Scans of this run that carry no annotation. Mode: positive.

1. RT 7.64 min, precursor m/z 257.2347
89.059:26 103.073:100 121.101:38 125.102:28 140.145:27 143.104:26 145.119:34 153.126:32 163.072:42 173.145:28

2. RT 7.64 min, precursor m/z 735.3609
117.092:25 237.134:28 336.204:29 615.445:100 616.445:69 633.454:29 634.459:77 635.455:54 655.503:38 732.493:31

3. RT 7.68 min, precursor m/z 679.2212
309.275:2 337.102:62 338.104:11 339.110:3 365.134:100 365.196:2 366.136:30 367.137:6 525.288:2

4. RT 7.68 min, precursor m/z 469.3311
157.087:100 175.093:60 177.117:46 178.012:48 213.108:48 220.025:44 239.058:44 256.041:46 422.350:46 467.354:42

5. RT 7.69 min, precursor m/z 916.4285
105.032:25 177.089:100 178.090:15 321.927:17 377.192:31 453.944:20 545.956:17 565.961:21 677.975:37 789.985:52

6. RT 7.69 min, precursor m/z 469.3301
101.067:59 120.078:55 123.077:57 162.133:59 209.157:55 213.108:84 240.169:59 387.273:59 449.381:100 453.324:89

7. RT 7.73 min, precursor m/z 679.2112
135.117:2 337.102:50 338.105:20 365.133:100 365.196:3 366.137:24 367.137:5 677.426:5

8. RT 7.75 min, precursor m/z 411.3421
91.053:30 126.046:38 131.087:42 177.088:100 181.116:30 203.168:29 273.027:39 289.082:31 377.192:48 395.366:32

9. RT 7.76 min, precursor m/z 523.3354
131.082:11 158.962:10 173.024:9 189.142:10 211.102:9 227.121:9 309.276:11 497.869:9 521.214:100 521.341:34

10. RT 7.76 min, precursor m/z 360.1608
105.032:28 106.036:3 163.074:100 164.077:20

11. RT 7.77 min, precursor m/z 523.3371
129.059:16 161.082:15 180.106:16 255.249:17 309.276:41 310.284:27 353.074:16 507.381:24 521.211:100 521.343:36

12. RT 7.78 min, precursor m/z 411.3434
105.029:49 109.098:40 119.085:46 177.089:98 195.080:33 195.122:40 215.183:30 251.039:100 273.166:42 396.422:42

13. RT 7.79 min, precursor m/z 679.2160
227.154:2 337.103:61 338.105:16 339.111:2 365.132:100 366.136:24 367.138:7 629.465:2 677.438:2

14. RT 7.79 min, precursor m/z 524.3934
183.136:33 226.118:33 243.148:32 247.083:35 283.173:48 383.316:33 479.392:84 521.208:100 521.344:76 522.214:43

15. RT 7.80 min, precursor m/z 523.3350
105.070:22 133.082:23 177.113:29 229.130:38 283.175:30 284.191:32 479.396:36 480.392:28 521.210:100 521.338:100

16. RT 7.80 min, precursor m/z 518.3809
177.089:26 189.111:11 227.124:62 245.136:100 246.141:25 313.272:53 314.267:21 481.349:11 483.363:56 484.370:24

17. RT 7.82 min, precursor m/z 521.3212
227.125:91 228.130:34 245.137:78 246.134:14 313.273:32 314.278:27 483.365:100 484.372:96 485.373:22 519.361:20

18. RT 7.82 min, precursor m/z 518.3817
177.091:12 227.125:100 228.130:18 245.136:33 246.138:13 313.270:31 314.273:11 481.348:19 483.365:58 484.366:26

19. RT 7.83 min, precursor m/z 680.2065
337.102:40 338.106:12 339.097:3 365.133:100 366.136:20 367.137:3 417.994:2

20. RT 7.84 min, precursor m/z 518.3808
177.087:10 227.127:70 228.133:10 245.135:39 246.141:12 313.269:35 314.275:10 481.347:8 483.365:100 484.368:41

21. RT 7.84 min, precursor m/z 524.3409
203.173:17 265.256:16 285.283:19 339.288:25 368.694:19 415.255:16 509.380:19 521.212:100 522.220:50 522.343:19

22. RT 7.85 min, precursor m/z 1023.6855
199.135:8 228.134:8 379.170:7 397.144:9 483.375:15 502.359:8 521.339:8 523.356:100 524.362:66 583.704:9

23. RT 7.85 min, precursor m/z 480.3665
136.063:47 141.116:100 141.156:44 164.973:47 227.128:55 239.145:62 239.235:58 395.233:42 435.366:65 465.361:73

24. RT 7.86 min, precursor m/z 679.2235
337.103:51 338.105:12 339.110:2 365.134:100 366.137:26

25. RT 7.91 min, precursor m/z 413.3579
115.052:9 145.098:7 177.092:10 177.123:9 179.179:6 273.262:5 395.366:35 396.365:6 410.367:6 411.359:100

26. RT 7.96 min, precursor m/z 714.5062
135.117:68 146.004:60 160.107:55 177.089:100 199.150:58 205.108:60 286.206:58 327.134:60 407.208:58 712.481:63

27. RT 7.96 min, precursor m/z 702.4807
105.032:21 138.086:9 163.074:23 175.133:7 337.101:19 365.132:100 377.205:8 540.458:18 541.458:8 542.451:7

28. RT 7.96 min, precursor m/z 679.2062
337.103:55 338.104:10 365.133:100 366.137:24 367.140:4

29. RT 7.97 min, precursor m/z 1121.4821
105.031:33 177.088:100 377.191:26 545.228:39 599.282:37 623.304:26 745.345:33 746.339:33 799.382:33 1117.570:52

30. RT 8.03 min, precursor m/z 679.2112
337.103:46 338.102:9 339.116:6 365.133:100 366.135:25 367.141:4 493.348:2

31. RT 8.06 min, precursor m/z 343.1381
105.032:73 106.001:4 106.033:7 115.962:4 139.142:4 149.135:5 163.074:100 164.076:14 165.167:5 327.202:7

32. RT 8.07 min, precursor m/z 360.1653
105.033:24 106.036:4 163.074:100 164.077:18

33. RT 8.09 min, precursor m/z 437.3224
117.069:72 123.114:69 145.100:100 169.102:69 171.120:100 175.111:79 199.152:72 204.183:86 217.121:83 280.893:79

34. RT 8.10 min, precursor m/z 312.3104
105.030:47 149.058:100 202.118:15 213.184:15 242.281:15 248.901:15 251.225:16 295.038:15 310.300:13

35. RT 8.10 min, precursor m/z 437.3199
95.082:59 121.103:64 131.084:87 141.064:64 145.097:62 182.110:85 187.107:62 238.133:64 420.375:100 421.348:79

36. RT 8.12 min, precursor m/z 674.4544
213.109:45 227.125:45 337.101:63 365.133:100 383.203:76 401.215:66 402.217:28 469.352:35 483.363:50 639.442:72

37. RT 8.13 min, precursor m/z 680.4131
243.170:2 266.163:2 336.736:2 337.103:65 338.106:16 339.107:3 365.133:100 366.138:27 367.141:5 385.210:4

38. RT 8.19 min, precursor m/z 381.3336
105.067:44 109.101:42 111.115:49 117.066:36 133.099:44 145.099:100 159.116:36 160.117:46 173.129:89 275.265:47

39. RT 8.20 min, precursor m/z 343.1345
97.064:4 105.032:36 107.045:5 149.066:5 161.034:5 163.073:100 164.075:12 301.055:5 307.153:5 341.267:5

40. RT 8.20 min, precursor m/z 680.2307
337.102:56 338.106:11 365.134:100 366.136:22 367.137:4 677.455:2

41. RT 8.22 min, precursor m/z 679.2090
283.264:3 310.178:2 337.102:52 338.103:18 339.105:3 365.133:100 366.137:21 367.145:3 396.289:2 677.433:5

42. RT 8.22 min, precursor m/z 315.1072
103.074:8 105.031:12 123.042:7 149.058:100 150.064:9 177.089:30 283.150:7 313.160:24

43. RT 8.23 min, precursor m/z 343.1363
105.031:52 109.065:6 163.073:100 164.075:19 177.090:4 227.130:4 327.071:4

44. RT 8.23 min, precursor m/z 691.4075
125.094:27 227.127:99 228.128:31 397.218:76 415.232:100 416.229:30 483.365:71 485.377:32 653.461:46 654.470:30

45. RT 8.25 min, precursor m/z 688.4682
125.095:27 227.125:78 397.219:91 398.223:20 415.231:100 416.233:24 483.365:78 484.370:30 653.460:70 654.461:23

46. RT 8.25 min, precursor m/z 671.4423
97.098:22 125.096:26 227.126:92 397.220:100 415.230:91 416.236:54 483.365:80 484.368:32 653.460:78 654.460:35

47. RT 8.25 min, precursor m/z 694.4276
98.101:51 218.153:60 227.129:73 271.182:58 354.079:53 365.134:100 416.230:62 417.240:64 485.376:51 691.449:71

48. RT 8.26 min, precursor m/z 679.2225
94.877:2 95.049:2 199.130:2 283.258:3 337.102:46 338.102:4 339.105:3 365.134:100 366.136:16 481.363:2

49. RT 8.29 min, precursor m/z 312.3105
99.084:30 105.031:38 113.077:28 139.116:22 149.058:100 199.169:23 207.171:30 210.031:21 261.182:21 297.248:24

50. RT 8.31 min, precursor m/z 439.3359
95.080:85 116.060:56 133.097:54 135.115:87 149.100:100 175.147:52 205.196:52 283.206:83 301.224:75 381.314:58

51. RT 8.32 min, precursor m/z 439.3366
105.072:75 135.075:84 149.132:75 159.077:84 189.125:78 201.127:81 241.211:75 341.279:91 421.344:81 423.362:100

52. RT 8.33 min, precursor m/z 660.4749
227.123:39 245.134:23 313.271:32 369.224:50 387.233:100 388.240:23 483.367:62 484.373:24 625.465:48 626.470:32

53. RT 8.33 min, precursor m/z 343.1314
105.031:47 105.055:5 106.035:16 163.073:100 164.075:11 233.183:6 261.143:6 263.078:5 285.050:5 328.221:6

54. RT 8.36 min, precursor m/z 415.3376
93.065:40 131.084:39 133.100:44 177.111:42 178.094:47 213.166:44 239.119:42 256.212:44 273.038:40 413.185:100

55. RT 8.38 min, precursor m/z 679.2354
177.088:3 337.101:42 338.103:15 339.106:2 341.267:2 365.133:100 366.139:14 367.139:5 377.202:2

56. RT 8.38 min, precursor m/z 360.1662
105.031:21 106.035:5 163.073:100 164.076:12

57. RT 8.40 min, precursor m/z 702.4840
93.069:8 105.031:20 159.114:7 163.072:11 254.135:7 285.278:8 343.150:15 365.134:100 412.238:7 667.487:11

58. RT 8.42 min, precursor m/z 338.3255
97.098:21 109.103:23 121.099:48 198.180:24 221.219:32 247.244:27 282.274:45 303.305:66 321.312:100 322.314:43

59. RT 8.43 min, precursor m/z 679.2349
109.062:2 177.091:3 243.098:3 283.262:5 337.102:59 338.105:16 365.132:100 366.136:12 367.136:3 675.478:3

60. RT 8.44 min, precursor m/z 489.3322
133.083:20 145.126:30 206.123:20 209.108:20 214.134:21 233.113:100 234.114:55 265.165:21 396.257:20 461.767:21

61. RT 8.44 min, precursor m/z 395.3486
105.069:63 131.085:59 133.097:54 134.102:40 145.100:60 147.119:61 151.146:37 157.101:47 159.114:100 255.209:78

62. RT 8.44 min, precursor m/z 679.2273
283.257:5 337.102:46 338.106:11 365.133:100 366.136:25 367.136:5 379.241:2 675.483:3 677.456:3 677.609:3

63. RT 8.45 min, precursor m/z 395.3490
105.068:49 133.099:57 145.098:100 147.114:74 157.098:44 159.115:95 173.129:44 199.147:55 201.161:46 255.207:48

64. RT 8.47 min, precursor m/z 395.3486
105.068:30 133.099:31 145.099:100 147.113:62 159.115:68 161.130:26 173.130:38 241.194:35 255.207:41 297.258:32

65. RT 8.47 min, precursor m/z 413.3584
105.032:31 119.087:52 129.068:37 159.114:42 177.090:36 177.124:38 213.162:37 395.365:100 396.369:95 411.355:39

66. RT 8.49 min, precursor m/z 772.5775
117.097:51 221.139:44 262.182:47 337.104:47 354.832:45 365.140:91 375.216:45 411.359:49 755.586:100 756.591:89

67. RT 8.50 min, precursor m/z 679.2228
123.084:2 283.259:4 337.103:44 338.108:10 365.133:100 366.137:26 367.138:4 406.149:2 676.608:4 677.499:2

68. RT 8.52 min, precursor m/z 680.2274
283.259:2 337.102:46 338.106:14 339.112:2 365.134:100 366.136:25 367.137:9

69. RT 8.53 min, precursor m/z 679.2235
283.259:4 335.217:3 337.102:63 338.106:13 365.133:100 366.137:22 367.142:4 676.454:3 676.602:5 677.609:4

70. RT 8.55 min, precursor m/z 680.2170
283.264:4 337.102:32 338.105:12 365.133:100 366.138:22 367.140:7 677.494:2

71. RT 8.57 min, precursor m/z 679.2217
283.261:5 337.103:56 338.106:12 339.109:2 365.133:100 366.136:28 367.144:2 677.461:2

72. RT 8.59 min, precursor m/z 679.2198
283.260:3 337.102:37 338.107:9 339.105:2 365.133:100 366.136:21 367.133:3 676.607:2 677.457:3

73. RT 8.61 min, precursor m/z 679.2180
146.100:2 283.257:3 337.102:55 338.105:15 339.114:4 365.134:100 366.137:23 367.140:2 676.468:2 676.590:3

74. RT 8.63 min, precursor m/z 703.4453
163.073:9 190.133:3 310.297:3 322.910:4 343.148:5 365.134:100 366.138:16 381.388:3 701.497:5 701.574:4

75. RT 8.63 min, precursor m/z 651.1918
121.098:6 159.112:7 185.079:4 201.161:6 225.159:5 337.103:100 337.255:5 338.105:26 339.108:13 649.453:8

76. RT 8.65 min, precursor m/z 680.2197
145.102:3 283.262:4 337.102:44 338.104:8 365.134:100 366.136:24 367.140:7 676.607:3 678.450:2 678.481:2

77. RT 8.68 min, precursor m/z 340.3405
105.031:33 135.001:4 163.073:100 164.078:4 213.111:4 233.149:4 252.105:4 337.099:6 338.105:76 338.340:6

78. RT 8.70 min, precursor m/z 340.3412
100.072:4 105.032:13 135.114:4 163.073:100 164.078:3 214.224:3 245.220:4 337.098:5 338.105:61 338.342:5

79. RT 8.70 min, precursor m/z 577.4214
173.154:36 174.152:39 227.198:26 261.105:21 337.101:45 365.133:45 568.932:100 569.437:63 569.946:29 575.434:31

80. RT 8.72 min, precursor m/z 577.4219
117.088:23 173.151:20 269.716:23 337.102:39 568.932:93 569.434:100 569.687:21 569.939:46 571.409:75 571.905:18

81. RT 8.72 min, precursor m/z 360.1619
105.032:34 163.073:100 164.077:15

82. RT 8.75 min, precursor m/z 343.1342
91.097:8 105.033:77 106.040:7 152.064:5 163.073:100 164.077:18 165.086:5 245.220:7 285.040:7 341.353:6

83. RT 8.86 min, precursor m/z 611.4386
109.099:10 121.098:12 173.152:12 177.090:22 214.151:12 401.216:10 423.360:100 424.363:39 608.930:11 609.448:10

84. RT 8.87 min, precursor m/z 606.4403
117.091:66 175.134:61 177.082:50 337.095:51 365.134:78 423.357:68 597.948:100 598.466:66 598.950:49 600.426:55

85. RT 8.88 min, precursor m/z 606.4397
115.109:26 117.090:24 173.151:30 269.715:36 270.218:25 365.136:23 597.953:100 598.453:76 598.958:20 600.436:20

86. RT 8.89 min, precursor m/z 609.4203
231.191:17 269.714:24 423.362:47 597.954:36 598.461:31 600.933:20 606.467:100 606.967:95 607.409:32 607.471:55

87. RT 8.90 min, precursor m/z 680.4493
327.076:8 337.102:45 338.107:10 365.133:100 366.138:21 367.139:6 383.139:7 439.203:11 663.451:31 664.454:16

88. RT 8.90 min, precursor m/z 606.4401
115.109:42 173.151:39 279.195:23 299.238:37 365.131:46 366.132:24 597.952:64 598.454:100 598.951:45 600.431:71

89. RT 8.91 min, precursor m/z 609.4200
174.158:22 214.153:21 231.193:25 272.188:19 597.954:30 598.458:33 600.432:32 606.467:100 606.966:96 607.471:81

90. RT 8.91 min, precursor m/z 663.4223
307.108:18 327.077:100 365.134:23 383.138:76 384.147:20 439.197:62 440.206:32 496.260:19 607.388:86 608.390:29

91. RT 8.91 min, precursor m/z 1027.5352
151.039:4 365.134:100 366.138:23 367.138:7 496.262:4 663.449:4 665.463:4 685.433:11 686.439:8 747.233:4

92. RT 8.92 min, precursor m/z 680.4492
327.076:23 337.103:46 365.134:100 366.135:27 383.137:27 439.199:25 440.203:10 495.265:9 663.451:55 664.454:21

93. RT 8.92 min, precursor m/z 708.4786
327.073:8 365.133:100 366.136:23 367.138:6 383.136:17 384.141:6 439.201:20 495.262:15 663.451:13 664.457:8

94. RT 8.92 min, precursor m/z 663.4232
214.149:22 251.047:27 327.077:70 328.081:27 383.138:100 384.146:36 439.197:45 607.387:34 608.391:36 661.477:38

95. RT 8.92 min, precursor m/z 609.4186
117.088:27 173.152:17 597.956:23 598.458:38 598.958:15 600.430:17 600.931:22 606.467:100 606.966:57 607.466:51

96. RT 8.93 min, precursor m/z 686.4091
185.125:62 283.267:62 285.208:73 293.173:65 294.212:70 325.159:68 359.186:65 631.526:73 648.547:100 666.463:73

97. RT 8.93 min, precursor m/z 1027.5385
163.073:3 243.095:3 364.928:3 365.133:100 366.137:16 367.141:7 368.138:3 663.454:4 664.458:3 685.434:11

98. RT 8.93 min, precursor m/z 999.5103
205.116:4 337.057:4 337.103:100 338.105:28 339.112:5 496.270:5 653.463:5 660.475:4 685.430:23 686.440:10

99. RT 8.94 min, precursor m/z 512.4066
99.043:6 101.058:7 105.067:5 119.088:6 133.098:11 175.108:9 177.090:16 193.120:24 211.132:100 212.135:10

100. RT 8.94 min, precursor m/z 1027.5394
365.133:100 366.137:31 367.141:3 440.215:3 495.267:6 664.455:2 665.464:4 685.436:14 686.442:8 687.444:3

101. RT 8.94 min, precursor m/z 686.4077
173.147:45 206.132:100 215.148:53 345.202:51 368.194:51 459.396:51 497.284:68 666.474:49 683.145:49 683.482:47

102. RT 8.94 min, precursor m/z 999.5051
107.085:3 337.102:100 338.105:14 339.104:7 415.304:4 473.215:3 685.434:18 686.438:10 687.515:3 811.470:3

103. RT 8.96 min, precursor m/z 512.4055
105.032:11 111.040:8 175.108:15 177.088:20 193.120:28 194.122:16 211.130:100 377.182:10 474.865:8 495.410:8

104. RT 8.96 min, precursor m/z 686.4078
231.190:46 245.140:52 290.721:46 297.252:48 373.205:46 384.135:100 385.143:54 665.459:82 666.457:57 683.546:50

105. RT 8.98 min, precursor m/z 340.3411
105.032:50 125.093:7 163.073:75 169.196:7 175.960:8 219.018:8 263.126:11 287.194:5 307.370:7 338.105:100

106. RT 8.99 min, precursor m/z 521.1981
105.031:62 151.078:32 177.087:61 227.127:30 243.093:42 266.264:30 353.265:35 425.261:32 517.652:35 519.401:100

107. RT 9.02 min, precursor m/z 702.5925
109.065:5 163.072:12 214.149:8 233.083:6 233.171:5 309.276:19 327.235:5 360.940:6 365.134:100 419.240:6

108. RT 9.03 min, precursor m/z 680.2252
327.076:4 337.102:42 338.104:10 365.134:100 366.136:20 383.139:9 439.200:6 607.389:3 663.450:18 664.453:11

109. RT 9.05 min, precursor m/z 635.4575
173.153:37 283.263:100 337.105:47 365.135:35 369.260:33 629.450:40 632.578:55 633.415:45 633.503:55 633.544:66

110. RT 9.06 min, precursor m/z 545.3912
91.053:100 107.025:67 123.044:70 137.137:93 139.076:73 236.143:73 271.179:83 307.122:83 333.828:77 492.132:87

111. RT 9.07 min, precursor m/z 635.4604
117.092:100 147.121:67 231.193:71 283.264:69 309.258:62 337.099:78 427.305:80 632.580:84 633.258:62 633.431:67

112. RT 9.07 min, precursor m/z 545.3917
91.053:78 105.070:78 134.102:70 205.105:74 265.078:78 344.892:100 365.139:96 499.250:96 530.358:78 543.389:100

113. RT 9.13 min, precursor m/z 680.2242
283.257:3 337.102:44 338.105:10 365.134:100 366.137:21 367.138:4 383.138:2 663.451:2 664.460:2

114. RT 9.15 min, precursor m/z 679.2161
283.263:3 284.260:3 337.103:45 338.105:13 365.134:100 366.136:23 367.138:6 383.134:3 439.203:3 663.457:2

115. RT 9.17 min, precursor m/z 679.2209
279.194:3 283.259:5 337.103:50 338.103:12 365.133:100 366.137:23 367.140:6 663.461:3 677.472:3 677.613:4

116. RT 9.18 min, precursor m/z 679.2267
283.260:5 337.103:54 338.104:10 339.105:2 365.133:100 366.137:26 663.457:2 677.606:3

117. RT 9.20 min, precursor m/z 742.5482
117.089:10 125.095:10 262.248:38 309.277:11 544.517:17 562.518:54 563.521:23 564.525:16 724.571:100 725.575:30

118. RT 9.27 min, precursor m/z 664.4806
173.152:50 327.755:43 337.091:51 365.131:100 655.997:84 656.502:96 657.514:42 657.816:42 661.466:53 662.600:42

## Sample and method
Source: Homo sapiens
Acquired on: maXis
Study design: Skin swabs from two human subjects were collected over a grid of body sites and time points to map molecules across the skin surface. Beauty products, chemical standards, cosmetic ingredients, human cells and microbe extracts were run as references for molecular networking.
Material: skin swab
Study: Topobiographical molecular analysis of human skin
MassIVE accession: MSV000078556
